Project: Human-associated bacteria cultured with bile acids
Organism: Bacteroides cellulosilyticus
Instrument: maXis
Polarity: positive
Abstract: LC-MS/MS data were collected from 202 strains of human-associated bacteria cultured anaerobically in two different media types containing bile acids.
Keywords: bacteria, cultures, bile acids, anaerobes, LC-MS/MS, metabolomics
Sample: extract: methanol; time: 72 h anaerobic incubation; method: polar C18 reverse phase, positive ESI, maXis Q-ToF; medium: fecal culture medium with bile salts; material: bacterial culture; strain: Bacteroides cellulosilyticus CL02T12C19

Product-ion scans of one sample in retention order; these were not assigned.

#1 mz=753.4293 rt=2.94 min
86.098:55.5, 127.086:15.0, 169.132:59.7
197.130:24.5, 212.030:15.3, 212.108:29.2
229.156:100.0, 230.114:27.1, 258.118:71.6
280.132:25.5, 316.116:15.8, 361.198:20.0
382.216:14.2, 409.209:27.1, 409.274:15.3
427.729:14.5, 454.223:16.6, 458.699:17.6
510.806:21.1, 522.274:17.4, 532.257:15.0
537.266:21.1, 539.325:26.6, 550.290:20.8
606.319:17.4, 618.572:15.8, 621.265:16.3
624.874:48.7, 625.382:46.3, 625.881:47.6
658.311:18.7, 697.887:18.4, 703.059:17.9
735.375:19.2, 744.913:35.3, 753.422:66.3

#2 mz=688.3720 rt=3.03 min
116.072:50.0, 155.084:6.9, 169.133:100.0
170.141:11.4, 197.128:21.6, 213.126:21.3
217.138:6.6, 241.084:8.0, 310.210:8.3
320.127:6.4, 338.133:70.3, 339.136:8.3
367.239:6.2, 399.245:8.5, 409.209:69.9
410.218:8.4, 417.217:17.4, 419.197:7.2
437.203:79.6, 438.209:26.7, 439.208:10.4
467.267:7.1, 504.282:7.8, 510.810:7.3
511.312:7.1, 550.289:32.7, 568.334:14.1
568.833:14.8, 569.339:11.9, 573.318:13.6
574.313:8.1, 608.296:9.9, 616.835:6.3
683.385:6.2, 684.421:7.5, 685.392:9.1

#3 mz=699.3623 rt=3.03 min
116.071:9.5, 164.114:4.6, 169.103:4.6
214.084:6.8, 218.141:6.6, 247.147:5.0
302.145:6.9, 365.146:4.4, 434.196:5.8
437.206:7.1, 438.197:4.4, 472.328:5.4
476.244:5.1, 487.182:5.1, 493.287:5.9
497.205:4.4, 514.847:4.4, 515.057:4.6
551.654:4.9, 568.758:4.8, 579.310:7.0
579.830:10.4, 580.329:6.2, 589.317:4.7
606.814:4.8, 607.307:4.5, 612.646:5.4
621.292:6.5, 639.225:5.8, 650.838:9.4
670.353:5.0, 674.238:4.8, 677.765:4.4
689.606:4.8, 697.397:4.5, 699.364:100.0

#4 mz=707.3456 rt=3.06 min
86.097:13.5, 215.139:6.4, 222.993:6.3
226.119:9.1, 226.157:5.5, 230.125:7.5
231.127:5.7, 244.091:5.7, 259.101:6.0
272.947:5.4, 373.048:6.6, 381.147:5.6
449.228:6.1, 481.893:6.0, 528.251:5.4
531.271:5.6, 539.279:7.0, 549.120:6.7
561.291:6.2, 563.278:6.0, 582.751:5.5
588.329:5.9, 628.354:8.2, 638.816:5.6
644.008:9.7, 645.009:6.7, 649.841:5.6
650.312:9.6, 656.339:6.2, 658.804:8.4
659.841:7.1, 665.952:8.7, 690.091:5.4
698.835:7.2, 700.348:9.7, 707.347:100.0

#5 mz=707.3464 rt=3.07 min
86.096:9.8, 214.125:8.9, 243.156:7.3
284.173:8.0, 308.195:6.6, 333.099:6.3
336.194:6.5, 382.177:7.3, 415.189:7.6
433.363:6.5, 448.824:6.5, 454.383:7.8
466.344:7.5, 478.226:7.5, 484.548:6.8
486.284:7.3, 509.803:7.3, 512.939:8.6
513.174:7.9, 537.207:6.9, 544.006:7.2
567.778:8.2, 587.303:7.8, 588.307:7.2
588.808:7.3, 590.323:7.3, 641.809:7.0
644.009:16.1, 650.308:7.8, 653.811:9.6
658.828:11.8, 681.439:7.6, 698.326:9.8
698.836:16.5, 699.348:6.6, 707.343:100.0

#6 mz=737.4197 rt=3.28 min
86.095:17.3, 120.084:11.3, 171.112:12.4
173.123:17.3, 183.147:12.7, 197.128:16.8
206.091:11.7, 206.128:11.5, 229.154:100.0
231.088:12.4, 251.158:11.7, 257.149:13.4
311.083:11.3, 321.166:14.1, 330.163:19.1
356.125:15.4, 420.098:13.6, 447.547:11.7
458.280:11.7, 458.910:12.2, 481.328:11.7
533.155:13.1, 546.999:12.2, 565.465:13.4
578.988:13.1, 579.317:12.0, 581.996:12.0
657.317:12.9, 664.323:16.4, 666.680:12.7
670.714:12.4, 680.318:12.4, 684.696:15.0
722.717:16.6, 734.404:17.5, 737.411:15.4

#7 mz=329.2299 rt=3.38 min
98.099:5.7, 109.072:5.1, 114.130:4.8
117.000:5.9, 124.938:8.5, 128.966:8.1
142.949:5.5, 146.081:5.5, 152.116:5.1
168.108:10.4, 169.854:6.0, 170.030:6.3
172.906:7.2, 174.878:5.6, 176.893:5.5
177.019:6.0, 178.090:6.7, 206.052:4.1
209.072:5.2, 213.007:4.8, 214.910:5.7
220.096:4.4, 224.901:5.5, 224.949:4.1
233.079:4.1, 241.106:4.6, 263.907:7.1
265.048:4.5, 266.898:4.9, 267.013:10.1
267.109:4.2, 273.907:5.2, 275.199:4.5
296.910:5.9, 320.138:4.6, 329.230:100.0

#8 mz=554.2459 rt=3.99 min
82.071:1.0, 97.027:1.1, 142.949:1.1
148.001:2.2, 164.041:1.0, 165.114:1.1
170.111:1.0, 219.092:0.9, 245.087:1.5
256.165:1.0, 361.124:0.9, 362.201:1.0
375.099:1.0, 375.801:0.9, 385.124:1.1
389.811:1.0, 435.244:1.0, 444.141:0.9
453.970:0.9, 470.168:1.2, 470.978:1.0
500.218:3.7, 502.214:1.1, 502.258:1.6
504.233:1.0, 518.231:3.1, 520.227:1.0
536.235:20.7, 536.851:1.1, 537.235:7.1
537.372:1.2, 538.234:2.5, 539.244:1.1
545.137:1.5, 551.673:1.0, 554.246:100.0

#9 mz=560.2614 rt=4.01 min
86.097:4.2, 95.087:3.7, 139.950:3.3
181.027:3.1, 210.076:3.4, 217.015:3.5
217.976:3.5, 225.099:2.9, 242.052:2.8
245.087:4.3, 293.926:2.9, 307.159:3.5
317.076:4.3, 328.970:3.6, 337.251:3.2
359.126:3.2, 377.051:4.0, 382.775:3.1
393.172:4.2, 411.037:5.3, 421.923:5.4
428.993:3.5, 429.961:3.8, 464.952:3.4
484.227:3.3, 500.209:2.8, 507.242:3.2
521.187:3.6, 524.206:2.9, 524.245:4.2
526.249:4.5, 528.556:4.8, 542.089:2.8
553.148:3.6, 558.249:5.4, 560.263:100.0

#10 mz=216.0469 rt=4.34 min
81.972:14.7, 84.962:21.2, 89.037:10.9
90.904:17.1, 92.902:9.0, 95.087:13.6
98.986:10.1, 115.959:10.9, 116.983:13.6
117.074:8.2, 118.074:11.7, 119.088:13.3
128.949:14.9, 131.952:11.4, 133.934:24.7
136.934:18.8, 137.179:7.1, 146.023:7.3
149.942:26.6, 151.940:14.1, 154.024:12.0
154.939:7.3, 158.063:14.7, 169.018:12.8
171.028:13.0, 174.056:10.3, 183.072:9.0
185.930:8.2, 187.081:11.1, 189.041:10.9
198.042:28.3, 199.100:10.6, 201.026:84.5
201.064:14.4, 202.899:12.5, 216.046:100.0

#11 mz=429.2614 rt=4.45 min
97.066:11.2, 134.924:9.6, 135.117:7.8
154.933:8.0, 172.881:8.0, 183.032:9.2
189.995:7.6, 199.146:8.5, 209.132:12.2
211.122:7.8, 216.925:12.2, 218.028:11.0
232.893:11.9, 232.950:10.8, 235.087:10.8
238.130:9.6, 246.053:8.7, 247.085:8.0
255.182:12.6, 255.207:6.9, 265.970:7.3
274.887:9.6, 284.922:8.0, 295.788:8.0
306.050:8.0, 317.076:8.5, 321.999:13.3
330.830:6.7, 356.804:8.3, 372.256:14.0
389.991:8.0, 391.978:11.7, 403.224:12.2
416.257:16.7, 427.057:7.3, 429.259:100.0

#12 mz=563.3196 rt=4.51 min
115.956:8.6, 149.011:7.8, 179.068:6.0
206.105:6.5, 244.829:5.8, 264.931:9.5
278.963:7.1, 282.766:7.7, 288.889:7.7
304.138:5.2, 310.897:5.2, 315.382:6.5
328.897:5.6, 389.848:8.2, 393.808:7.3
403.456:7.5, 408.964:11.6, 413.273:9.9
414.276:8.6, 415.157:8.2, 415.279:9.0
427.010:9.5, 432.291:4.9, 434.165:6.7
443.293:8.0, 446.786:8.0, 453.903:9.2
454.292:8.2, 461.073:4.9, 466.308:5.8
480.309:6.5, 501.254:8.6, 516.244:7.7
518.756:4.9, 521.307:6.5, 563.313:100.0

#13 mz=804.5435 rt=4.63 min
80.948:11.9, 84.086:8.5, 86.097:7.0
129.105:8.7, 137.089:8.9, 157.068:7.2
174.067:7.6, 185.136:12.5, 235.143:7.0
284.881:8.7, 286.148:12.1, 316.133:7.2
356.939:10.8, 396.948:7.4, 402.779:10.4
414.232:9.1, 423.112:10.2, 442.862:8.9
487.996:9.8, 499.306:8.3, 524.965:11.5
530.411:9.3, 639.368:10.4, 646.394:7.9
666.255:13.0, 681.623:7.2, 693.977:7.6
700.943:7.2, 702.165:7.9, 702.737:7.9
718.046:11.0, 723.278:13.6, 728.893:7.4
784.467:7.9, 802.531:8.1, 804.544:100.0

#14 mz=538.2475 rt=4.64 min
90.974:11.1, 120.079:16.3, 167.090:12.3
202.894:11.3, 230.015:8.7, 233.087:16.8
238.934:8.7, 242.944:9.1, 281.065:12.7
283.839:8.7, 287.112:6.2, 292.856:7.9
299.170:10.6, 300.911:5.5, 304.070:12.5
314.943:7.2, 315.897:8.2, 336.948:7.0
342.822:7.7, 344.122:10.1, 351.045:8.4
359.397:11.8, 367.255:6.2, 368.868:5.8
384.024:14.7, 389.016:6.7, 431.128:10.1
441.742:9.9, 456.742:7.2, 498.991:5.8
501.209:8.2, 502.236:7.9, 504.227:7.0
520.688:10.6, 524.244:10.3, 538.252:100.0

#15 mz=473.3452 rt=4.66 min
98.094:1.4, 112.078:1.4, 136.039:1.6
145.989:1.3, 150.051:1.4, 159.114:2.5
173.102:1.4, 196.039:1.6, 206.872:1.2
222.932:1.6, 225.146:1.2, 245.884:1.3
252.059:1.8, 254.962:1.1, 258.868:1.3
264.273:1.2, 267.942:1.2, 271.971:1.5
286.861:1.2, 302.974:1.9, 308.980:1.2
328.768:1.3, 328.791:1.3, 353.109:1.2
357.720:1.7, 359.256:1.4, 365.999:1.4
373.800:1.3, 379.205:1.2, 386.228:1.5
388.064:1.2, 398.214:1.2, 398.917:1.5
427.685:1.8, 439.222:1.3, 473.346:100.0

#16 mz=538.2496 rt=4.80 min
87.979:3.1, 91.055:4.2, 133.971:2.8
169.103:3.4, 184.080:6.6, 209.023:3.2
223.864:3.3, 230.995:4.3, 249.950:4.1
263.881:3.3, 294.141:2.8, 299.122:2.7
299.933:3.1, 326.875:3.8, 327.163:3.8
332.868:3.3, 346.956:3.1, 356.878:3.3
357.283:3.2, 384.879:3.2, 408.756:4.1
421.449:3.8, 426.997:4.4, 434.952:3.3
440.073:3.3, 450.990:3.6, 454.931:3.1
495.189:2.8, 502.239:7.3, 503.228:4.5
518.324:2.9, 520.234:27.2, 521.247:7.8
522.242:5.6, 536.273:2.8, 538.252:100.0

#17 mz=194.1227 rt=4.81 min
79.052:7.1, 84.963:6.7, 95.085:5.9
96.948:7.5, 105.070:7.1, 107.049:66.5
123.968:6.3, 124.036:4.5, 126.051:5.7
127.938:6.8, 128.004:7.8, 133.064:5.9
135.045:100.0, 136.045:8.4, 136.932:7.4
167.919:4.7, 173.013:7.7, 178.920:3.9
178.946:5.2, 188.926:8.9, 188.987:6.7
190.931:5.7

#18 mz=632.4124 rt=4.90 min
213.165:1.7, 245.154:3.1, 259.167:1.3
261.190:1.2, 337.253:4.6, 338.251:1.0
355.263:100.0, 356.268:26.1, 357.269:5.2
373.275:20.4, 374.278:6.1, 375.280:1.5
401.251:1.3, 410.258:2.9, 419.265:1.6
419.770:1.1, 420.766:1.1, 428.268:1.3
428.771:1.9, 429.237:1.7, 431.279:3.2
437.273:2.0, 447.241:15.1, 448.245:4.6
465.253:26.2, 466.259:6.9, 467.258:1.6
483.268:6.2, 484.262:1.8

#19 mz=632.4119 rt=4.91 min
145.104:1.5, 207.139:1.1, 209.138:1.1
213.167:1.4, 227.136:1.6, 245.153:2.1
255.212:1.3, 337.253:2.3, 355.263:100.0
356.268:30.1, 357.271:2.8, 373.276:22.0
374.277:7.2, 375.274:1.6, 401.246:2.1
410.256:3.0, 410.763:4.2, 419.261:3.5
419.763:1.7, 428.273:2.4, 428.767:3.1
429.233:1.6, 431.280:7.4, 432.286:1.5
437.275:1.7, 447.241:20.0, 448.248:4.8
465.253:22.4, 466.255:5.5, 467.259:1.6
468.264:1.0, 483.259:7.2, 484.272:1.8
614.410:1.1, 623.409:1.0

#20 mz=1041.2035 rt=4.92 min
355.267:36.1, 356.268:13.1, 373.275:58.4
374.278:18.0, 375.276:3.8, 392.286:4.0
428.266:3.7, 431.282:2.6, 437.269:2.6
437.781:3.5, 614.401:4.0, 614.912:3.4
616.401:2.4, 623.408:22.2, 623.909:17.3
624.406:3.8, 632.411:100.0, 632.916:80.1
633.415:40.3, 633.919:19.4, 634.413:3.5
634.917:2.5, 781.560:2.5, 799.567:5.9
800.589:5.2, 817.584:31.8, 818.584:11.0
819.593:5.5, 836.554:4.7, 837.060:5.8
837.524:4.0, 837.559:5.1, 838.529:3.0
855.534:71.0, 856.532:44.6, 857.536:16.3

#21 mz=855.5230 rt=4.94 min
242.191:4.9, 312.241:3.9, 320.190:5.3
337.260:4.9, 341.176:3.9, 355.261:8.0
374.278:4.8, 414.305:4.1, 417.227:4.1
429.206:4.0, 431.279:20.2, 442.277:4.7
446.016:3.8, 447.247:54.8, 448.239:13.2
449.252:9.4, 450.251:4.7, 450.350:7.7
453.260:11.0, 465.252:43.2, 466.252:27.1
483.258:12.9, 588.859:5.2, 633.370:4.3
642.376:6.8, 642.863:5.0, 651.894:4.0
669.370:4.0, 704.394:5.5, 706.260:4.0
736.790:5.0, 776.937:4.5, 780.071:4.5
785.788:4.7, 792.806:4.8, 855.529:100.0

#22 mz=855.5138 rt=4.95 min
136.077:7.9, 178.148:5.2, 207.144:4.8
300.159:5.4, 327.167:4.6, 355.259:11.9
374.285:5.1, 414.305:13.9, 419.109:5.0
431.276:12.6, 432.319:8.4, 440.730:5.5
442.742:6.2, 447.243:65.5, 448.260:12.5
449.247:11.6, 453.257:6.0, 465.253:100.0
466.260:20.2, 467.239:5.8, 483.259:21.7
484.264:5.3, 506.174:5.6, 597.846:5.6
598.772:4.7, 598.965:4.9, 626.188:5.4
629.258:5.6, 642.398:6.6, 716.367:5.0
716.839:4.7, 722.853:5.7, 745.783:5.4
753.488:4.6, 771.776:5.0, 853.439:4.6

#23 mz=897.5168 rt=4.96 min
129.100:3.5, 254.115:3.6, 270.071:3.6
299.165:3.6, 324.311:3.6, 355.258:15.7
374.275:4.3, 413.210:4.4, 431.237:5.2
431.277:21.1, 445.203:4.8, 451.251:3.9
453.256:15.3, 465.257:3.6, 489.184:4.7
489.233:100.0, 489.317:5.0, 490.238:38.5
491.236:22.7, 491.552:4.3, 492.233:4.2
587.838:4.0, 607.817:3.6, 615.355:3.4
630.943:4.2, 651.396:3.9, 651.922:4.4
652.924:4.0, 655.393:3.9, 659.871:3.5
771.845:3.8, 855.543:5.2, 856.548:8.6
857.518:7.6, 861.558:3.8, 862.542:4.2

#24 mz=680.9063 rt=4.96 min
81.070:4.2, 109.101:3.9, 123.116:4.5
172.894:4.4, 211.158:3.9, 224.977:4.1
271.039:4.2, 289.084:4.8, 345.267:3.9
355.263:100.0, 355.376:5.9, 356.266:34.2
373.272:25.5, 374.280:11.1, 410.240:4.7
428.270:7.7, 431.278:5.0, 437.784:6.8
447.247:5.8, 456.252:4.4, 456.754:4.3
458.231:4.9, 465.248:12.5, 466.253:15.2
467.266:10.6, 520.196:4.5, 545.223:13.8
567.194:5.3, 605.903:4.2, 614.400:4.2
624.414:5.8, 632.400:5.3, 632.918:14.6
644.366:4.2, 651.378:4.1, 652.919:4.3

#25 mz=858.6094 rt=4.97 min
161.133:9.9, 213.093:11.7, 215.138:11.2
222.208:10.6, 339.271:19.4, 355.269:31.7
373.265:11.7, 414.300:100.0, 415.307:20.9
432.311:43.6, 446.984:9.1, 447.240:22.2
447.712:9.9, 451.339:9.9, 452.130:10.8
453.256:10.6, 454.179:9.5, 465.252:64.8
465.497:10.4, 466.246:10.8, 467.257:23.5
483.268:24.6, 483.389:10.8, 490.283:9.7
506.281:9.9, 526.305:9.3, 605.102:10.2
614.071:13.0, 693.920:10.6, 699.328:10.8
729.394:15.6, 745.696:11.2, 746.311:15.1
761.644:10.2, 855.532:94.4, 856.526:54.6

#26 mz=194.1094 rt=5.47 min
98.982:19.2, 100.039:5.4, 105.072:9.7
107.049:71.6, 108.920:3.6, 113.050:5.1
116.994:8.3, 124.051:3.4, 131.008:7.1
131.956:10.5, 134.896:5.6, 135.044:100.0
147.054:4.3, 154.948:10.0, 158.088:8.3
168.923:5.6

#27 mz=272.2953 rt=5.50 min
85.101:3.6, 102.127:3.6, 109.068:1.2
109.099:1.2, 114.131:1.8, 116.930:1.2
136.932:1.3, 137.097:1.5, 165.016:1.5
169.939:2.2, 170.922:1.1, 172.092:2.2
173.061:1.3, 184.203:3.8, 184.987:1.0
186.223:26.7, 187.224:7.9, 203.892:1.6
206.895:1.3, 216.892:2.0, 240.838:1.6
252.283:1.2, 254.290:1.8, 266.907:1.4
270.315:100.0

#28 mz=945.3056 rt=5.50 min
106.053:4.0, 136.064:4.1, 171.150:4.7
211.139:4.0, 213.081:3.3, 225.163:5.1
264.891:3.1, 284.297:3.6, 324.287:100.0
325.181:3.3, 325.293:30.6, 329.160:6.1
338.226:3.6, 370.359:3.5, 377.930:3.6
398.913:3.2, 412.739:5.7, 413.222:5.5
448.934:3.6, 484.721:3.4, 498.223:4.3
550.854:5.5, 552.648:4.5, 574.597:4.2
599.309:3.9, 616.255:5.0, 622.046:5.5
641.371:4.2, 644.006:12.7, 698.146:4.3
735.640:3.5, 743.907:3.4, 784.502:4.1
827.534:3.5, 868.828:3.4, 875.499:3.0

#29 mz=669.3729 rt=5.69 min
99.988:8.2, 115.963:5.4, 139.041:8.5
189.092:5.5, 190.927:5.8, 211.085:6.5
221.037:7.6, 238.957:5.8, 255.127:7.1
311.256:5.2, 323.223:7.7, 329.231:14.3
355.278:8.2, 357.069:6.9, 359.031:5.8
369.816:5.2, 373.125:5.8, 376.243:7.6
407.019:5.7, 437.247:7.4, 462.088:6.0
466.089:6.5, 494.575:8.3, 523.752:7.9
524.452:5.8, 553.476:7.9, 566.155:5.4
572.041:9.4, 579.302:7.6, 597.315:13.2
599.042:8.3, 607.172:5.7, 626.022:5.4
627.203:9.1, 647.849:10.4, 669.375:100.0

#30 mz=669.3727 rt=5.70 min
81.069:8.9, 124.007:11.2, 144.042:6.7
221.114:5.7, 237.113:8.9, 260.203:12.1
265.902:6.0, 269.096:5.9, 279.269:5.5
305.006:6.4, 307.029:7.0, 342.021:8.1
365.944:5.0, 398.905:9.1, 402.874:6.0
403.845:9.4, 417.238:6.0, 427.718:6.9
435.188:5.0, 443.171:7.0, 453.720:8.1
462.116:7.4, 465.812:7.0, 474.931:8.1
480.157:5.5, 519.726:5.4, 520.230:5.7
520.751:6.4, 533.653:6.2, 539.993:5.2
559.668:7.0, 580.303:6.7, 599.228:8.4
603.610:5.4, 610.125:6.5, 669.375:100.0

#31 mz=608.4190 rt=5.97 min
99.043:1.2, 161.132:2.7, 163.148:1.3
177.161:1.2, 189.170:1.5, 195.136:3.1
221.155:2.6, 229.198:1.7, 235.173:1.4
243.211:2.2, 247.168:1.7, 261.181:1.4
263.199:1.6, 275.201:2.9, 321.263:3.7
339.271:4.0, 357.279:100.0, 358.282:28.0
359.287:3.7, 385.257:1.3, 394.267:3.6
403.263:4.0, 403.779:1.7, 412.272:3.1
413.240:2.4, 415.279:1.3, 431.247:20.4
432.253:4.6, 449.258:24.9, 450.258:2.8
451.256:1.8, 467.268:12.8, 468.273:5.3
469.279:1.2, 599.914:1.1, 608.419:3.2

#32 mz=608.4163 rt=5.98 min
81.071:2.3, 101.062:3.0, 107.087:5.6
135.117:4.5, 161.134:3.7, 207.136:3.4
221.152:2.9, 230.211:2.3, 243.206:2.8
263.202:3.2, 275.204:3.1, 321.251:3.0
339.268:9.6, 357.280:100.0, 358.281:21.4
359.287:3.1, 360.287:2.3, 375.290:2.5
394.263:6.8, 403.256:2.6, 412.273:4.7
412.774:8.5, 413.238:2.4, 431.208:3.7
431.248:13.1, 432.250:6.1, 433.217:2.5
447.242:4.2, 449.259:19.3, 450.260:12.1
451.267:2.9, 467.270:15.8, 468.270:5.8
529.219:3.4, 599.420:5.4, 599.865:2.6

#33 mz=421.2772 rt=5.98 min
83.087:7.5, 94.073:10.0, 119.089:7.6
133.103:16.9, 135.114:8.8, 145.063:6.3
146.069:9.7, 155.009:18.0, 164.149:8.1
177.130:7.3, 185.136:9.7, 207.142:7.1
217.065:8.0, 225.131:8.8, 229.196:6.4
235.171:10.8, 237.222:6.8, 248.181:8.1
252.272:100.0, 261.188:6.6, 270.279:36.5
271.285:8.3, 337.171:6.4, 337.390:9.3
350.252:13.6, 352.182:8.1, 357.279:35.9
358.276:9.0, 383.742:6.8, 387.153:11.2
406.280:7.0, 407.247:6.8, 410.206:10.8
411.199:32.0, 412.202:10.3, 419.207:19.5

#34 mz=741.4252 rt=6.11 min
115.959:6.3, 142.027:7.5, 186.069:5.7
259.164:6.8, 298.170:4.6, 303.002:5.7
343.243:4.9, 384.849:4.6, 399.945:4.6
415.284:4.9, 495.231:4.9, 496.813:5.7
508.047:6.2, 531.807:5.5, 536.063:5.9
539.988:5.0, 548.958:6.9, 593.100:4.7
594.684:4.9, 596.013:10.3, 603.014:4.9
611.099:4.9, 614.194:7.8, 629.056:4.6
642.140:5.5, 651.362:5.5, 651.443:8.2
662.146:5.3, 667.333:6.0, 668.284:7.5
674.704:4.9, 687.570:4.6, 723.397:4.6
737.493:4.9, 739.532:5.5, 741.424:100.0

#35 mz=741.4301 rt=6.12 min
130.975:4.2, 140.072:2.9, 178.923:2.9
239.058:2.7, 244.982:4.1, 248.176:3.0
301.154:3.9, 315.955:2.8, 329.241:2.7
331.219:3.2, 337.165:2.7, 363.053:4.0
367.073:3.1, 372.260:2.7, 437.201:3.3
445.752:2.8, 449.183:2.7, 459.902:3.1
480.944:2.7, 502.111:3.4, 528.078:3.0
544.011:2.8, 547.265:4.2, 548.918:2.7
580.207:2.8, 593.168:3.3, 595.035:2.8
603.133:3.0, 618.188:5.1, 651.299:2.8
659.612:2.7, 669.386:5.6, 686.000:2.8
725.019:3.8, 739.533:3.6, 741.429:100.0

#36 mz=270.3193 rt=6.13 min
80.051:6.4, 84.960:7.4, 93.074:5.3
100.075:3.3, 103.133:5.9, 119.084:6.4
132.965:7.5, 136.932:8.9, 144.005:6.8
146.871:5.2, 153.004:8.3, 154.089:8.4
164.034:5.0, 183.078:7.1, 186.223:41.7
187.223:5.0, 194.916:6.1, 209.193:6.4
244.048:4.7, 244.089:5.9, 248.106:9.0
254.250:5.2, 270.316:100.0

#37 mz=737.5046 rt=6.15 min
117.960:9.7, 147.974:13.6, 158.155:8.8
176.022:7.9, 184.070:11.5, 203.995:7.2
312.834:8.1, 318.287:8.6, 335.251:7.7
341.040:10.9, 343.133:7.9, 364.802:9.5
373.164:6.8, 376.955:7.0, 381.132:7.9
407.236:12.0, 419.131:9.1, 424.150:7.5
428.848:7.0, 464.995:11.5, 499.166:11.8
507.031:9.1, 537.788:6.3, 542.066:10.6
550.964:9.7, 552.678:9.5, 586.561:7.2
589.137:8.4, 594.469:7.0, 607.005:6.3
627.924:12.7, 661.637:10.2, 669.027:6.3
687.709:11.5, 706.207:8.4, 737.505:100.0

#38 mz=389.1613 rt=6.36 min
91.054:38.3, 133.068:4.8, 143.075:7.2
167.081:5.4, 167.145:5.6, 173.981:5.1
178.134:7.8, 210.135:5.0, 211.026:49.5
211.062:10.4, 212.027:6.5, 213.025:7.2
214.018:4.9, 229.037:48.7, 233.044:10.9
241.158:5.9, 247.044:100.0, 248.051:31.3
249.053:5.9, 264.266:5.4, 269.043:5.1
271.037:9.8, 282.856:5.0, 287.052:36.0
289.042:8.5, 297.271:5.6, 301.106:7.0
305.071:31.5, 311.063:5.6, 323.075:33.4
324.077:12.8, 325.066:7.2, 326.075:6.6
363.105:5.4, 363.158:5.1, 387.266:4.9

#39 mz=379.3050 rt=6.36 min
142.002:2.9, 157.032:2.7, 159.091:2.3
159.988:1.8, 161.133:2.7, 181.936:3.5
182.084:2.5, 195.100:3.8, 202.162:3.6
204.894:3.2, 229.127:2.8, 231.851:1.7
235.141:2.2, 240.098:5.3, 249.159:2.1
256.157:3.4, 286.786:2.7, 302.190:2.3
305.034:2.6, 320.229:4.7, 376.231:2.9
376.905:2.1, 377.225:3.1, 379.311:100.0

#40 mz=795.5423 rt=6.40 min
95.085:3.0, 115.960:3.4, 126.054:5.1
138.057:3.3, 155.073:4.8, 204.086:16.5
219.060:4.8, 236.837:4.6, 263.028:3.7
272.259:3.2, 286.987:5.1, 313.159:2.9
341.143:2.9, 366.145:3.4, 379.170:4.4
427.185:4.9, 440.814:3.3, 455.409:3.0
472.905:3.1, 490.223:3.6, 497.001:4.4
518.503:3.4, 526.129:4.5, 530.991:4.2
538.527:10.9, 539.529:7.6, 540.520:3.1
546.241:3.8, 560.129:3.2, 613.495:2.9
618.579:3.1, 636.543:5.6, 655.985:3.3
726.328:3.0, 738.556:4.3, 795.543:100.0
